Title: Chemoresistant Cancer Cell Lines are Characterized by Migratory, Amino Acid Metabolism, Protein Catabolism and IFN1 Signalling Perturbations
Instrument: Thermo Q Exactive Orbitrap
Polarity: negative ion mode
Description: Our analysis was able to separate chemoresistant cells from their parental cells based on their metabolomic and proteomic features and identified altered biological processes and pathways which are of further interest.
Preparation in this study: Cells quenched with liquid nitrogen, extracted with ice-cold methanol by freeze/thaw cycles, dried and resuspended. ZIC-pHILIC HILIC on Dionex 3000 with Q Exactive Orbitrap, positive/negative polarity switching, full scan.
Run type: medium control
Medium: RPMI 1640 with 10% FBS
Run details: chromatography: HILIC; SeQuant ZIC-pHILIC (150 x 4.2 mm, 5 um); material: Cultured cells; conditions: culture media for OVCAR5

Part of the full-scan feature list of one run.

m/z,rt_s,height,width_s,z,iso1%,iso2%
365.7314,684,3.1e5,7,-,-,-
301.7325,685,3.3e5,7,-,-,-
355.0282,687,5.4e5,15,-,-,-
292.7839,687,4.9e5,5,-,-,-
286.0534,687,4.5e5,14,-,-,-
141.9204,688,2.4e6,19,-,-,-
145.0035,688,1.2e6,10,-,-,-
145.0971,688,1.1e6,9,-,-,-
240.8087,688,5.2e5,11,-,-,-
290.7971,688,4.3e5,5,-,-,-
167.0572,688,3.5e5,7,-,-,-
232.8510,689,2.4e6,16,-,-,-
367.8660,689,1.1e6,19,-,-,-
229.7907,689,3.6e5,17,-,-,-
509.7458,690,3.8e5,14,-,-,-
369.8640,691,1.1e6,19,-,-,-
323.7821,691,8.3e5,16,-,-,-
234.8495,691,5.4e5,9,-,-,-
238.8109,691,5.4e5,5,-,-,-
123.9062,691,4.6e5,5,-,-,-
273.0758,692,1.1e6,15,-,-,-
361.6767,692,6.8e5,10,-,-,-
248.8191,692,2.2e6,20,-,-,-
145.0229,692,2.2e6,7,-,-,-
319.7857,692,1.3e6,15,-,-,-
252.8148,692,1.3e6,14,-,-,-
357.6809,692,1.1e6,18,-,-,-
124.9909,692,9.3e5,14,-,-,-
355.6833,692,4.7e5,13,-,-,-
123.9887,693,1.3e6,17,-,-,-
359.6786,693,1.2e6,17,-,-,-
384.6997,693,7.0e5,9,-,-,-
341.7474,693,7.0e5,14,-,-,-
400.8601,693,4.8e5,4,-,-,-
208.0458,694,2.1e6,15,-,-,-
263.7779,694,1.5e6,20,-,-,-
321.7838,694,1.5e6,18,-,-,-
143.9188,694,1.3e6,21,-,-,-
328.6641,694,5.7e5,10,-,-,-
339.7497,695,1.6e6,20,-,-,-
275.9432,695,9.9e5,12,-,-,-
226.8685,695,8.6e5,8,-,-,-
198.8643,695,6.0e5,7,-,-,-
245.8942,696,1.4e6,6,-,-,-
150.9203,696,8.8e5,17,-,-,-
163.8821,697,1.9e6,24,-,-,-
332.9548,697,1.5e6,13,-,-,-
148.0581,697,1.4e6,24,-,-,-
222.8739,697,1.3e6,10,-,-,-
337.7519,697,1.0e6,13,-,-,-
334.9520,697,8.2e5,11,-,-,-
515.7405,697,5.4e5,6,-,-,-
101.0558,697,5.2e5,6,-,-,-
318.7232,697,4.8e5,6,-,-,-
250.8913,698,1.4e6,10,-,-,-
213.7898,698,9.3e5,18,-,-,-
371.8615,698,5.7e5,16,-,-,-
425.8133,698,4.9e5,6,-,-,-
224.8707,699,1.1e6,10,-,-,-
530.4535,699,6.2e5,16,-,-,-
233.9828,700,9.4e5,22,-,-,-
270.9711,701,7.4e5,22,-,-,-
295.9047,702,2.0e6,24,-,-,-
242.0779,702,1.2e6,14,-,-,-
426.8076,702,1.1e6,27,-,-,-
206.8360,702,8.2e5,66,-,-,-
292.7498,702,7.2e5,21,-,-,-
405.6582,702,6.1e5,5,-,-,-
92.0673,702,5.9e5,30,-,-,-
513.7426,702,1.1e6,18,-,-,-
337.8747,702,5.7e5,27,-,-,-
386.8352,702,5.3e5,9,-,-,-
291.1083,703,1.6e6,13,-,-,-
230.0278,703,1.6e6,28,-,-,-
511.7443,703,1.5e6,7,-,-,-
145.0071,704,1.7e6,13,-,-,-
167.0321,705,1.7e6,26,-,-,-
356.1379,705,1.0e6,21,-,-,-
89.0242,707,2.5e6,56,-,-,-
145.9363,707,2.1e6,12,-,-,-
144.1722,707,2.0e6,14,-,-,-
207.0506,707,1.3e6,25,-,-,-
346.8402,707,6.7e5,12,-,-,-
423.8148,707,5.6e5,5,-,-,-
313.0901,708,2.3e6,14,-,-,-
297.9031,708,1.6e6,19,-,-,-
526.4591,708,6.5e5,11,-,-,-
145.9385,709,1.8e6,5,-,-,-
144.1702,709,1.7e6,5,-,-,-
532.4523,709,9.1e5,25,-,-,-
145.0952,710,2.5e6,14,-,-,-
530.4540,710,9.9e5,13,-,-,-
205.8216,710,6.7e5,5,-,-,-
243.9520,711,1.2e6,16,-,-,-
229.0327,711,5.2e5,14,-,-,-
243.0620,711,1.9e6,12,-,-,-
344.8426,712,2.4e6,15,-,-,-
208.9700,712,1.7e6,18,-,-,-
597.3858,714,1.3e6,12,-,-,-
145.0180,714,5.2e5,4,-,-,-
